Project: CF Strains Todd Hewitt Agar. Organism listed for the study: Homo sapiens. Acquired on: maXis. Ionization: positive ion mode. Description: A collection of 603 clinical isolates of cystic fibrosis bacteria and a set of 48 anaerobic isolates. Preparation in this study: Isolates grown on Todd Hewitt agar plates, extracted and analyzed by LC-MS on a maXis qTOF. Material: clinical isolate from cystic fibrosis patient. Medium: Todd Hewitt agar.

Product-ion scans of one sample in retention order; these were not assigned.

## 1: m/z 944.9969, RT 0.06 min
943.992 : 1.00
944.996 : 0.21
943.662 : 0.10
945.104 : 0.07

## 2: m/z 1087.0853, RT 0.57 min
922.008 : 1.00
923.013 : 0.36
166.085 : 0.21
924.010 : 0.07
365.106 : 0.07
120.085 : 0.06
188.063 : 0.04

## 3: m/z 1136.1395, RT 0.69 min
215.139 : 1.00
216.141 : 0.29
213.124 : 0.26
116.073 : 0.24
188.075 : 0.10
117.071 : 0.08
309.047 : 0.08
240.040 : 0.08
352.115 : 0.08
943.984 : 0.06
217.141 : 0.05

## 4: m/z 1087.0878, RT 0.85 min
922.011 : 1.00
923.011 : 0.26
166.086 : 0.18
924.015 : 0.06

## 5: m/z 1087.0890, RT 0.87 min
922.008 : 1.00
923.009 : 0.25
166.087 : 0.20
924.014 : 0.06
167.090 : 0.06

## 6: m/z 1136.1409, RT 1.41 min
215.139 : 1.00
216.145 : 0.14
116.069 : 0.12
943.989 : 0.11
109.854 : 0.09
237.120 : 0.07
217.095 : 0.07
896.250 : 0.07
371.228 : 0.07
1116.727 : 0.07
971.051 : 0.06
761.791 : 0.06
632.126 : 0.06
864.138 : 0.06
685.715 : 0.06
219.129 : 0.06
239.040 : 0.06
348.161 : 0.06
948.070 : 0.06
505.204 : 0.05
215.070 : 0.05
285.095 : 0.05
1132.681 : 0.05
635.063 : 0.05
125.972 : 0.05
169.057 : 0.05
250.114 : 0.05
993.047 : 0.05

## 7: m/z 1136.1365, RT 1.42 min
215.139 : 1.00
215.070 : 0.12
226.100 : 0.09
626.083 : 0.09
219.142 : 0.08
279.134 : 0.08
213.120 : 0.08
216.137 : 0.08
760.090 : 0.08
281.132 : 0.08
922.039 : 0.08
879.251 : 0.07
826.634 : 0.07
838.185 : 0.07
842.259 : 0.07
227.072 : 0.07
626.540 : 0.07
643.174 : 0.07
677.447 : 0.07
1069.539 : 0.07
218.116 : 0.06
219.115 : 0.06
243.195 : 0.06
281.062 : 0.06
1090.989 : 0.06
445.135 : 0.06
267.092 : 0.06
734.011 : 0.06

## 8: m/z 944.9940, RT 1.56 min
944.984 : 1.00
772.035 : 0.52
283.108 : 0.51
798.242 : 0.51
293.208 : 0.49
279.129 : 0.48
546.203 : 0.48
877.107 : 0.48
416.974 : 0.47
593.999 : 0.47
453.080 : 0.46
721.500 : 0.46
814.085 : 0.46
825.960 : 0.46
116.067 : 0.45
598.052 : 0.45
613.296 : 0.45
887.262 : 0.45
522.593 : 0.44
401.166 : 0.43
677.147 : 0.41
360.162 : 0.40
485.052 : 0.40
532.162 : 0.40
789.303 : 0.40
561.793 : 0.39
638.092 : 0.39
794.058 : 0.39

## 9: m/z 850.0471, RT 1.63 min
807.999 : 1.00
809.003 : 0.20
173.040 : 0.14
287.237 : 0.13
409.168 : 0.13
808.133 : 0.13
517.176 : 0.12
660.230 : 0.12
607.093 : 0.12
140.069 : 0.12
737.845 : 0.11
531.538 : 0.11
368.055 : 0.10
416.860 : 0.10
565.091 : 0.10
404.237 : 0.10
237.120 : 0.10
283.108 : 0.10
646.025 : 0.10
455.156 : 0.09
654.460 : 0.09
339.107 : 0.09
806.333 : 0.09
269.087 : 0.08
645.091 : 0.08
649.957 : 0.08
249.067 : 0.08
280.146 : 0.08

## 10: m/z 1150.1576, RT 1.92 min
229.156 : 1.00
229.019 : 0.15
285.166 : 0.14
1135.278 : 0.12
227.021 : 0.12
230.087 : 0.11
227.087 : 0.11
231.131 : 0.11
446.146 : 0.11
808.559 : 0.11
249.055 : 0.10
229.207 : 0.10
208.963 : 0.10
151.894 : 0.10
272.093 : 0.10
665.312 : 0.10
1072.414 : 0.10
957.113 : 0.09
255.811 : 0.09
202.180 : 0.08
231.167 : 0.08
228.080 : 0.08
116.070 : 0.08
230.159 : 0.08
861.750 : 0.08
1001.503 : 0.08
704.192 : 0.07
863.933 : 0.07

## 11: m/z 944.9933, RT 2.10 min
945.001 : 1.00
477.763 : 0.65
209.017 : 0.58
505.614 : 0.55
227.090 : 0.54
376.154 : 0.53
283.095 : 0.51
642.247 : 0.49
239.129 : 0.48
819.812 : 0.48
853.210 : 0.47
366.155 : 0.46
705.644 : 0.44
367.914 : 0.43
694.629 : 0.43
277.163 : 0.42
420.134 : 0.42
580.132 : 0.42
570.064 : 0.38
653.144 : 0.38
690.021 : 0.38
508.251 : 0.36
932.016 : 0.36
658.102 : 0.35
697.152 : 0.35
520.110 : 0.33
637.515 : 0.32
679.301 : 0.32

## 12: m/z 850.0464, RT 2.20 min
808.007 : 1.00
809.034 : 0.25
513.548 : 0.20
808.996 : 0.18
681.199 : 0.18
589.159 : 0.17
463.887 : 0.16
810.012 : 0.16
285.109 : 0.16
807.299 : 0.15
462.116 : 0.14
668.151 : 0.14
711.793 : 0.14
229.156 : 0.14
717.117 : 0.14
205.096 : 0.14
227.076 : 0.13
344.181 : 0.13
517.733 : 0.13
300.090 : 0.13
620.296 : 0.13
532.873 : 0.12
572.050 : 0.12
640.173 : 0.12
718.555 : 0.12
501.217 : 0.12
548.082 : 0.12
496.054 : 0.11

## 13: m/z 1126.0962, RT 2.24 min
205.097 : 1.00
188.070 : 0.94
206.100 : 0.47
922.002 : 0.45
227.078 : 0.15
923.020 : 0.14
203.082 : 0.11
912.060 : 0.11
207.076 : 0.09
205.067 : 0.09
322.170 : 0.09
317.746 : 0.08
922.096 : 0.08
1042.524 : 0.08
960.302 : 0.08
242.192 : 0.07
249.062 : 0.07
279.142 : 0.07
146.061 : 0.07
189.085 : 0.07
206.076 : 0.07
364.157 : 0.07
89.105 : 0.07
768.841 : 0.07
660.052 : 0.07
113.103 : 0.06
301.122 : 0.06
302.104 : 0.06

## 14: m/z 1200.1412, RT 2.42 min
279.133 : 1.00
280.138 : 0.35
116.073 : 0.14
1170.722 : 0.12
283.109 : 0.10
282.146 : 0.09
417.876 : 0.09
205.093 : 0.09
559.238 : 0.09
68.898 : 0.08
728.748 : 0.08
229.147 : 0.08
1173.983 : 0.08
262.103 : 0.07
91.050 : 0.07
300.093 : 0.07
669.087 : 0.07
253.141 : 0.07
263.115 : 0.07
362.925 : 0.07
945.116 : 0.07
446.289 : 0.07
235.120 : 0.06
377.177 : 0.06
227.075 : 0.06
264.144 : 0.06
1044.431 : 0.06
274.146 : 0.06

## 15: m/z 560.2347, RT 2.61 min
188.070 : 1.00
116.071 : 0.23
189.074 : 0.19
213.084 : 0.16
205.094 : 0.14
136.073 : 0.13
301.114 : 0.12
303.128 : 0.10
91.056 : 0.10
245.115 : 0.09
298.007 : 0.09
312.095 : 0.09
304.112 : 0.09
341.094 : 0.09
285.129 : 0.09
356.150 : 0.09
406.696 : 0.09
59.902 : 0.09
229.149 : 0.09
279.135 : 0.09
137.081 : 0.08
285.159 : 0.08
133.061 : 0.08
157.102 : 0.08
167.083 : 0.08
171.162 : 0.08
342.151 : 0.08
558.284 : 0.08

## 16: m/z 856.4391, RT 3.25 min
643.331 : 1.00
397.206 : 0.32
610.312 : 0.20
284.124 : 0.17
644.329 : 0.17
496.279 : 0.16
856.444 : 0.14
314.170 : 0.13
526.335 : 0.10
681.387 : 0.10
852.440 : 0.10
492.285 : 0.10
611.319 : 0.09
369.210 : 0.09
497.277 : 0.09
341.175 : 0.09
133.826 : 0.09
854.424 : 0.09
530.263 : 0.08
179.032 : 0.08
498.230 : 0.08
610.262 : 0.08
643.195 : 0.08
443.208 : 0.08
169.132 : 0.08
709.387 : 0.08
242.152 : 0.08
398.157 : 0.08

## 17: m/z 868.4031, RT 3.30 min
522.215 : 1.00
670.339 : 0.54
324.154 : 0.47
635.298 : 0.40
851.383 : 0.36
671.345 : 0.31
868.395 : 0.30
438.244 : 0.27
636.303 : 0.27
556.279 : 0.26
216.098 : 0.21
749.339 : 0.21
296.166 : 0.20
325.156 : 0.20
393.173 : 0.20
852.373 : 0.19
365.175 : 0.19
701.251 : 0.19
573.306 : 0.18
670.479 : 0.17
437.240 : 0.17
637.320 : 0.16
521.253 : 0.16
314.175 : 0.16
396.200 : 0.16
607.309 : 0.16
608.315 : 0.15
371.837 : 0.15

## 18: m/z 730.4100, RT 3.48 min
730.410 : 1.00
686.388 : 0.31
514.287 : 0.26
284.126 : 0.21
397.208 : 0.19
728.418 : 0.16
515.289 : 0.15
459.234 : 0.13
304.111 : 0.12
385.144 : 0.12
213.119 : 0.12
397.135 : 0.12
472.157 : 0.12
325.120 : 0.11
417.221 : 0.11
519.256 : 0.11
304.139 : 0.11
282.116 : 0.11
318.157 : 0.10
133.062 : 0.10
155.082 : 0.10
456.249 : 0.10
188.067 : 0.09
459.204 : 0.09
500.225 : 0.09
114.054 : 0.09
397.242 : 0.09
516.299 : 0.09

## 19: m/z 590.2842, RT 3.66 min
590.278 : 1.00
477.194 : 0.47
213.124 : 0.47
350.203 : 0.38
344.186 : 0.31
217.134 : 0.26
245.130 : 0.24
237.124 : 0.21
227.099 : 0.16
203.123 : 0.16
360.190 : 0.16
431.192 : 0.15
218.139 : 0.15
251.131 : 0.15
397.205 : 0.15
214.133 : 0.15
169.131 : 0.15
199.110 : 0.14
175.088 : 0.14
345.177 : 0.13
277.202 : 0.12
188.067 : 0.12
122.077 : 0.12
229.157 : 0.12
479.229 : 0.12
84.047 : 0.12
199.083 : 0.12
545.205 : 0.12

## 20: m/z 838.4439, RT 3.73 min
838.447 : 1.00
594.325 : 0.88
365.216 : 0.43
609.331 : 0.39
337.216 : 0.23
369.216 : 0.20
577.304 : 0.20
230.110 : 0.19
591.280 : 0.17
607.351 : 0.15
568.290 : 0.14
610.329 : 0.14
820.450 : 0.14
552.267 : 0.14
366.220 : 0.13
513.290 : 0.13
624.365 : 0.13
595.317 : 0.12
384.157 : 0.12
245.183 : 0.12
461.230 : 0.12
243.992 : 0.12
417.145 : 0.12
577.346 : 0.12
245.140 : 0.11
601.269 : 0.11
706.388 : 0.11
711.374 : 0.11

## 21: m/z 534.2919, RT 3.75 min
213.123 : 1.00
214.124 : 0.34
181.100 : 0.27
120.079 : 0.25
116.068 : 0.24
183.153 : 0.24
211.144 : 0.23
274.121 : 0.22
223.073 : 0.20
242.083 : 0.20
257.097 : 0.18
107.049 : 0.18
328.159 : 0.17
208.106 : 0.17
357.153 : 0.17
84.081 : 0.16
298.690 : 0.16
341.138 : 0.16
98.058 : 0.16
136.080 : 0.16
197.128 : 0.16
265.082 : 0.16
362.198 : 0.16
129.105 : 0.16
184.079 : 0.15
294.185 : 0.15
326.201 : 0.15
453.210 : 0.15

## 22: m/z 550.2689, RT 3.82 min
213.121 : 1.00
550.262 : 0.15
326.207 : 0.14
116.071 : 0.13
86.094 : 0.12
453.211 : 0.12
141.102 : 0.12
299.150 : 0.12
229.154 : 0.10
243.139 : 0.10
293.194 : 0.10
214.124 : 0.09
332.111 : 0.09
331.148 : 0.09
366.417 : 0.09
135.029 : 0.09
455.215 : 0.09
314.678 : 0.09
169.129 : 0.08
252.098 : 0.08
333.126 : 0.08
415.980 : 0.08
270.111 : 0.08
284.124 : 0.08
375.154 : 0.08
155.093 : 0.08
173.093 : 0.08
436.134 : 0.08

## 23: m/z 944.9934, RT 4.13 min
945.001 : 1.00
643.507 : 0.34
866.366 : 0.34
941.489 : 0.33
294.155 : 0.32
849.127 : 0.32
213.147 : 0.32
756.461 : 0.31
793.335 : 0.30
317.183 : 0.29
401.186 : 0.29
739.374 : 0.28
509.318 : 0.28
399.233 : 0.27
473.191 : 0.27
514.224 : 0.27
647.062 : 0.27
673.660 : 0.27
327.195 : 0.26
425.083 : 0.26
827.315 : 0.26
410.215 : 0.26
558.204 : 0.26
738.380 : 0.25
386.140 : 0.25
943.305 : 0.24
854.441 : 0.24
534.246 : 0.23

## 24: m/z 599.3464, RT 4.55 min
473.275 : 1.00
296.194 : 0.19
478.298 : 0.18
230.114 : 0.14
420.901 : 0.14
407.265 : 0.13
382.200 : 0.13
84.043 : 0.12
395.260 : 0.12
342.181 : 0.12
438.966 : 0.12
411.746 : 0.12
329.187 : 0.11
412.238 : 0.11
284.170 : 0.11
357.210 : 0.11
376.214 : 0.11
527.008 : 0.11
197.130 : 0.11
377.223 : 0.11
363.716 : 0.11
393.230 : 0.11
385.206 : 0.10
454.956 : 0.10
106.127 : 0.10
169.135 : 0.10
299.171 : 0.10
352.159 : 0.10

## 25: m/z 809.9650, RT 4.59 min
360.190 : 1.00
361.192 : 0.23
586.927 : 0.20
803.355 : 0.18
518.778 : 0.17
611.293 : 0.17
615.241 : 0.17
209.089 : 0.17
614.359 : 0.17
640.676 : 0.17
303.138 : 0.16
458.210 : 0.16
214.129 : 0.16
807.389 : 0.16
457.202 : 0.15
605.214 : 0.15
459.253 : 0.15
536.619 : 0.14
718.012 : 0.14
762.789 : 0.14
378.103 : 0.13
722.162 : 0.13
175.036 : 0.12
598.231 : 0.12
600.265 : 0.12
754.463 : 0.12
443.057 : 0.12
656.960 : 0.12

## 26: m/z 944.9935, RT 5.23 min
944.994 : 1.00
896.958 : 0.88
177.044 : 0.86
596.992 : 0.71
168.063 : 0.67
757.216 : 0.66
927.125 : 0.64
757.282 : 0.62
393.211 : 0.60
769.927 : 0.59
865.366 : 0.59
531.309 : 0.56
548.789 : 0.56
630.113 : 0.56
534.990 : 0.53
646.926 : 0.51
786.079 : 0.51
788.461 : 0.51
859.003 : 0.51
695.075 : 0.49
594.809 : 0.48
409.229 : 0.47
924.458 : 0.47
846.401 : 0.46
868.919 : 0.46
549.912 : 0.45
383.204 : 0.44
742.795 : 0.44

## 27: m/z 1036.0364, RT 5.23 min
943.993 : 1.00
115.036 : 0.45
526.505 : 0.42
944.990 : 0.39
527.009 : 0.26
131.005 : 0.22
779.000 : 0.17
587.472 : 0.13
811.048 : 0.13
116.073 : 0.13
115.086 : 0.12
151.008 : 0.12
944.142 : 0.12
245.112 : 0.11
702.611 : 0.11
716.782 : 0.11
429.488 : 0.11
869.001 : 0.10
745.837 : 0.10
342.046 : 0.10
945.969 : 0.10
273.107 : 0.09
713.072 : 0.09
635.073 : 0.08
730.466 : 0.08
223.043 : 0.08
946.030 : 0.08
493.128 : 0.08

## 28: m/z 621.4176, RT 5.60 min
621.418 : 1.00
410.952 : 0.11
422.980 : 0.11
299.109 : 0.10
527.020 : 0.10
513.013 : 0.10
301.935 : 0.10
149.012 : 0.10
173.077 : 0.10
405.991 : 0.10
267.945 : 0.09
421.236 : 0.09
564.600 : 0.09
321.218 : 0.09
413.984 : 0.09
424.977 : 0.09
119.039 : 0.09
397.064 : 0.09
515.574 : 0.09
352.925 : 0.09
448.855 : 0.08
494.917 : 0.08
439.966 : 0.08
230.108 : 0.07
286.978 : 0.07
333.072 : 0.07
512.959 : 0.07
364.973 : 0.07

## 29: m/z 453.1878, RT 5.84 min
453.187 : 1.00
297.002 : 0.13
245.081 : 0.13
109.138 : 0.13
196.067 : 0.13
212.040 : 0.12
212.075 : 0.12
149.020 : 0.12
174.970 : 0.12
303.111 : 0.12
441.134 : 0.11
141.955 : 0.11
206.982 : 0.11
284.931 : 0.11
319.116 : 0.11
187.103 : 0.10
166.983 : 0.10
244.055 : 0.10
267.216 : 0.10
286.187 : 0.10
246.983 : 0.10
217.116 : 0.10
296.013 : 0.09
327.116 : 0.09
438.391 : 0.09
135.008 : 0.09
256.998 : 0.09
287.143 : 0.09

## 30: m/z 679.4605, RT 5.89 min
679.458 : 1.00
151.008 : 0.27
396.003 : 0.15
206.959 : 0.14
446.932 : 0.14
613.857 : 0.14
375.977 : 0.14
176.092 : 0.13
473.164 : 0.13
115.035 : 0.13
395.406 : 0.12
132.008 : 0.12
589.087 : 0.12
168.058 : 0.12
576.943 : 0.12
110.075 : 0.11
278.044 : 0.11
454.236 : 0.11
532.987 : 0.11
645.041 : 0.11
261.158 : 0.10
217.119 : 0.10
479.986 : 0.10
480.139 : 0.10
284.126 : 0.10
456.170 : 0.10
477.911 : 0.10
515.275 : 0.10

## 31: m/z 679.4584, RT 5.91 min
679.458 : 1.00
381.012 : 0.13
592.246 : 0.11
399.245 : 0.10
494.006 : 0.09
518.891 : 0.09
98.101 : 0.08
536.624 : 0.08
422.178 : 0.08
422.967 : 0.08
117.089 : 0.08
523.075 : 0.08
553.049 : 0.08
164.929 : 0.08
515.266 : 0.08
586.831 : 0.08
456.157 : 0.07
184.988 : 0.07
358.007 : 0.07
379.040 : 0.07
543.206 : 0.07
437.156 : 0.07
511.469 : 0.07
598.416 : 0.07
633.881 : 0.07
131.037 : 0.07
132.001 : 0.07
399.937 : 0.07

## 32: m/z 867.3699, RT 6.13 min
453.168 : 1.00
454.171 : 0.22
455.167 : 0.14
437.192 : 0.13
456.165 : 0.05

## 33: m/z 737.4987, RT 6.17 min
737.504 : 1.00
437.194 : 0.61
438.196 : 0.26
136.986 : 0.20
254.151 : 0.18
455.024 : 0.17
530.837 : 0.15
149.014 : 0.14
218.151 : 0.14
199.180 : 0.14
274.110 : 0.14
504.493 : 0.14
119.087 : 0.14
139.034 : 0.14
206.071 : 0.13
247.070 : 0.13
545.330 : 0.13
415.040 : 0.13
314.149 : 0.13
498.870 : 0.12
535.018 : 0.12
308.300 : 0.12
273.117 : 0.11
699.400 : 0.11
263.063 : 0.11
415.012 : 0.11
338.803 : 0.11
200.895 : 0.11

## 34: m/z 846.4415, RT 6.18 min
437.194 : 1.00
415.210 : 0.24
119.087 : 0.14
807.996 : 0.12
437.258 : 0.11
809.021 : 0.10
438.193 : 0.08
120.087 : 0.08
221.857 : 0.08
415.260 : 0.07
757.161 : 0.07
416.218 : 0.07
436.956 : 0.07
281.145 : 0.07
747.754 : 0.07
432.244 : 0.07
514.883 : 0.06
239.028 : 0.06
128.059 : 0.06
284.025 : 0.06
749.022 : 0.06
135.077 : 0.06
263.011 : 0.06
716.963 : 0.06
228.975 : 0.05
439.228 : 0.05
659.969 : 0.05
355.173 : 0.05

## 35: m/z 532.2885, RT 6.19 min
437.194 : 1.00
438.199 : 0.97
119.085 : 0.37
439.201 : 0.28
335.128 : 0.18
319.020 : 0.16
437.285 : 0.15
438.240 : 0.15
128.999 : 0.15
294.892 : 0.15
285.095 : 0.14
352.007 : 0.14
362.171 : 0.14
298.916 : 0.13
176.047 : 0.13
276.871 : 0.13
118.084 : 0.13
402.920 : 0.13
337.060 : 0.12
288.053 : 0.12
440.203 : 0.12
244.132 : 0.12
296.985 : 0.11
348.977 : 0.11
487.212 : 0.11
135.083 : 0.11
491.324 : 0.11
224.235 : 0.11

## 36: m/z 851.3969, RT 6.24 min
437.191 : 1.00
438.195 : 0.35
807.998 : 0.30
167.006 : 0.08
437.285 : 0.07
532.822 : 0.06
607.760 : 0.06
332.376 : 0.06
299.040 : 0.06
281.132 : 0.06
466.984 : 0.06
357.105 : 0.06
662.101 : 0.06
213.156 : 0.05
165.064 : 0.05
222.933 : 0.05
377.014 : 0.05
439.205 : 0.05
519.933 : 0.05
568.082 : 0.05
619.959 : 0.05
709.414 : 0.05
757.052 : 0.05
246.986 : 0.05
366.318 : 0.05
462.176 : 0.05
522.929 : 0.05
167.075 : 0.05

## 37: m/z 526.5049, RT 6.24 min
437.192 : 1.00
438.199 : 0.31
326.926 : 0.13
115.086 : 0.13
117.104 : 0.12
414.283 : 0.12
388.244 : 0.11
262.065 : 0.11
424.977 : 0.11
189.102 : 0.11
173.011 : 0.11
360.086 : 0.11
437.064 : 0.11
488.081 : 0.11
397.943 : 0.10
210.025 : 0.10
260.031 : 0.10
343.934 : 0.10
393.980 : 0.10
244.017 : 0.10
413.179 : 0.10
325.148 : 0.09
438.246 : 0.09
361.941 : 0.09
379.210 : 0.09
416.045 : 0.09
231.957 : 0.09
267.105 : 0.09

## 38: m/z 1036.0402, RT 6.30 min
943.998 : 1.00
526.498 : 0.51
527.009 : 0.24
946.015 : 0.19
922.017 : 0.16
640.188 : 0.15
50.064 : 0.15
935.795 : 0.14
48.046 : 0.14
945.019 : 0.14
527.504 : 0.14
169.093 : 0.13
879.045 : 0.13
428.426 : 0.12
115.036 : 0.12
133.105 : 0.12
701.789 : 0.12
149.012 : 0.12
872.086 : 0.11
406.098 : 0.11
866.957 : 0.11
949.331 : 0.11
921.034 : 0.11
399.257 : 0.10
778.844 : 0.10
833.077 : 0.10
125.003 : 0.10
313.984 : 0.10

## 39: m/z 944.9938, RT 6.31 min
944.990 : 1.00
497.033 : 0.35
181.035 : 0.30
633.186 : 0.29
783.122 : 0.28
606.981 : 0.27
853.082 : 0.27
267.112 : 0.27
833.065 : 0.27
164.926 : 0.26
667.375 : 0.26
722.948 : 0.25
870.050 : 0.24
241.064 : 0.23
446.050 : 0.23
681.603 : 0.22
176.911 : 0.22
263.137 : 0.21
723.039 : 0.21
813.088 : 0.21
873.343 : 0.21
268.902 : 0.21
821.128 : 0.20
708.281 : 0.20
879.469 : 0.20
541.854 : 0.19
363.009 : 0.19
790.963 : 0.19

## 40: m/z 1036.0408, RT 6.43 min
943.990 : 1.00
944.980 : 0.20
526.512 : 0.16
527.522 : 0.16
893.004 : 0.15
318.984 : 0.15
115.038 : 0.14
207.114 : 0.13
235.977 : 0.13
527.005 : 0.12
999.039 : 0.12
745.077 : 0.11
906.953 : 0.11
945.996 : 0.11
553.704 : 0.11
759.022 : 0.11
941.129 : 0.11
943.094 : 0.11
337.228 : 0.11
945.165 : 0.11
535.515 : 0.10
387.798 : 0.10
404.898 : 0.10
943.326 : 0.10
771.053 : 0.09
193.001 : 0.09
563.047 : 0.09
690.967 : 0.09

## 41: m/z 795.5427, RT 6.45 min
795.544 : 1.00
255.026 : 0.14
250.897 : 0.13
118.091 : 0.13
439.191 : 0.12
112.991 : 0.11
151.035 : 0.11
520.011 : 0.11
349.037 : 0.11
629.116 : 0.11
663.242 : 0.11
658.225 : 0.10
223.115 : 0.10
406.824 : 0.10
405.438 : 0.09
219.106 : 0.09
370.979 : 0.09
669.194 : 0.09
378.212 : 0.09
588.016 : 0.09
701.034 : 0.09
476.192 : 0.08
507.664 : 0.08
525.059 : 0.08
644.032 : 0.08
494.864 : 0.08
793.392 : 0.08
292.228 : 0.08

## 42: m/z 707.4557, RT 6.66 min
707.450 : 1.00
315.988 : 0.26
450.288 : 0.25
413.262 : 0.20
410.042 : 0.19
162.046 : 0.18
144.074 : 0.16
181.951 : 0.16
270.135 : 0.16
180.082 : 0.15
359.879 : 0.15
372.151 : 0.15
604.031 : 0.15
617.359 : 0.15
437.177 : 0.14
495.306 : 0.14
544.026 : 0.14
568.058 : 0.14
578.094 : 0.14
563.519 : 0.13
230.114 : 0.13
705.269 : 0.13
159.026 : 0.12
189.906 : 0.12
160.086 : 0.12
635.173 : 0.12
481.019 : 0.11
169.016 : 0.11

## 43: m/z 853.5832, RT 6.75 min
853.586 : 1.00
807.995 : 0.51
99.078 : 0.18
217.139 : 0.17
118.098 : 0.15
810.007 : 0.15
117.089 : 0.14
665.845 : 0.14
808.082 : 0.14
356.144 : 0.14
159.011 : 0.13
614.793 : 0.13
149.011 : 0.13
731.267 : 0.13
233.173 : 0.13
629.190 : 0.13
176.142 : 0.12
691.725 : 0.12
736.485 : 0.12
234.188 : 0.12
173.003 : 0.12
299.168 : 0.12
354.304 : 0.12
170.962 : 0.11
534.186 : 0.11
803.113 : 0.11
151.008 : 0.11
335.187 : 0.11

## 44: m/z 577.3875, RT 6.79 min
577.389 : 1.00
122.997 : 0.17
337.034 : 0.16
236.160 : 0.15
86.098 : 0.14
531.497 : 0.14
147.115 : 0.14
343.978 : 0.13
354.199 : 0.13
527.038 : 0.13
216.080 : 0.13
360.203 : 0.13
175.078 : 0.13
199.057 : 0.12
301.914 : 0.12
173.053 : 0.12
519.340 : 0.12
454.795 : 0.12
401.333 : 0.11
413.271 : 0.11
441.915 : 0.11
523.388 : 0.11
341.906 : 0.11
408.939 : 0.11
223.147 : 0.11
283.952 : 0.11
217.160 : 0.10
500.260 : 0.10

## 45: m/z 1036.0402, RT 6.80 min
943.993 : 1.00
526.499 : 0.46
944.992 : 0.35
115.036 : 0.31
151.012 : 0.16
371.185 : 0.15
286.180 : 0.14
117.108 : 0.13
763.706 : 0.13
182.115 : 0.12
176.042 : 0.12
946.974 : 0.12
886.285 : 0.12
131.001 : 0.11
711.268 : 0.11
106.995 : 0.11
268.107 : 0.10
382.990 : 0.10
244.129 : 0.10
399.309 : 0.10
543.039 : 0.10
754.434 : 0.10
528.504 : 0.10
443.095 : 0.10
111.051 : 0.09
745.690 : 0.09
941.062 : 0.09
945.299 : 0.09

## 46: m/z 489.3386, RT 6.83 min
489.338 : 1.00
349.007 : 0.16
131.969 : 0.16
365.098 : 0.15
136.100 : 0.14
299.167 : 0.14
319.233 : 0.13
382.920 : 0.13
474.683 : 0.13
341.244 : 0.12
289.026 : 0.12
246.986 : 0.11
336.870 : 0.11
361.148 : 0.11
294.162 : 0.11
432.236 : 0.11
447.285 : 0.11
150.971 : 0.11
425.333 : 0.10
475.220 : 0.10
245.180 : 0.10
375.788 : 0.10
110.073 : 0.09
175.036 : 0.09
356.147 : 0.09
306.888 : 0.09
169.016 : 0.09
227.168 : 0.09

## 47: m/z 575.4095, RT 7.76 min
575.413 : 1.00
573.429 : 0.18
228.774 : 0.12
240.016 : 0.12
329.306 : 0.12
255.998 : 0.12
118.065 : 0.11
127.988 : 0.11
475.931 : 0.11
132.004 : 0.10
242.275 : 0.09
232.121 : 0.09
321.243 : 0.09
519.113 : 0.09
257.885 : 0.09
485.306 : 0.09
109.103 : 0.08
397.178 : 0.08
496.927 : 0.08
361.967 : 0.08
276.108 : 0.08
323.248 : 0.08
343.245 : 0.08
255.013 : 0.08
337.093 : 0.08
283.259 : 0.07
149.014 : 0.07
425.063 : 0.07

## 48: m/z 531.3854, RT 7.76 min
531.383 : 1.00
408.666 : 0.13
203.831 : 0.12
175.049 : 0.11
216.943 : 0.10
278.916 : 0.10
371.216 : 0.10
482.254 : 0.09
168.027 : 0.09
153.096 : 0.09
366.242 : 0.09
292.096 : 0.08
409.141 : 0.08
325.206 : 0.08
116.067 : 0.08
181.094 : 0.08
306.209 : 0.08
357.924 : 0.08
428.965 : 0.08
178.150 : 0.08
455.075 : 0.08
488.332 : 0.08
301.072 : 0.08
441.911 : 0.08
164.931 : 0.08
346.201 : 0.08
175.030 : 0.07
429.752 : 0.07

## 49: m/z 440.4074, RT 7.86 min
283.264 : 1.00
340.327 : 0.65
123.116 : 0.63
127.155 : 0.63
202.103 : 0.62
161.091 : 0.61
268.961 : 0.60
279.119 : 0.59
281.215 : 0.56
300.300 : 0.52
434.189 : 0.52
133.066 : 0.51
102.089 : 0.50
179.099 : 0.50
239.151 : 0.50
184.170 : 0.49
279.165 : 0.49
423.920 : 0.46
385.191 : 0.44
174.137 : 0.43
420.803 : 0.43
418.100 : 0.42
277.259 : 0.41
375.044 : 0.41
188.965 : 0.38
325.228 : 0.38
366.334 : 0.38
272.053 : 0.37

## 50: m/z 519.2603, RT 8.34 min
519.259 : 1.00
516.354 : 0.12
415.267 : 0.12
517.355 : 0.10
308.112 : 0.10
486.379 : 0.09
176.071 : 0.09
364.168 : 0.09
331.184 : 0.09
378.320 : 0.09
307.105 : 0.08
365.181 : 0.08
443.228 : 0.08
80.945 : 0.08
235.260 : 0.08
284.186 : 0.08
417.177 : 0.08
444.992 : 0.08
187.090 : 0.07
493.123 : 0.07
203.026 : 0.07
293.238 : 0.07
193.053 : 0.07
232.142 : 0.07
465.142 : 0.07
363.182 : 0.07
463.840 : 0.07
369.311 : 0.06

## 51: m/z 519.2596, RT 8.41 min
519.259 : 1.00
307.107 : 0.12
365.181 : 0.10
241.960 : 0.10
472.325 : 0.10
153.072 : 0.09
402.281 : 0.09
175.135 : 0.08
177.088 : 0.08
516.453 : 0.08
517.363 : 0.07
251.041 : 0.06
313.262 : 0.06
364.176 : 0.06
388.236 : 0.06
420.240 : 0.06
422.223 : 0.06
373.241 : 0.06
464.165 : 0.06
80.946 : 0.06
252.044 : 0.06
505.404 : 0.06
309.106 : 0.06
363.180 : 0.06
307.194 : 0.06
511.707 : 0.05
516.372 : 0.05
421.206 : 0.05
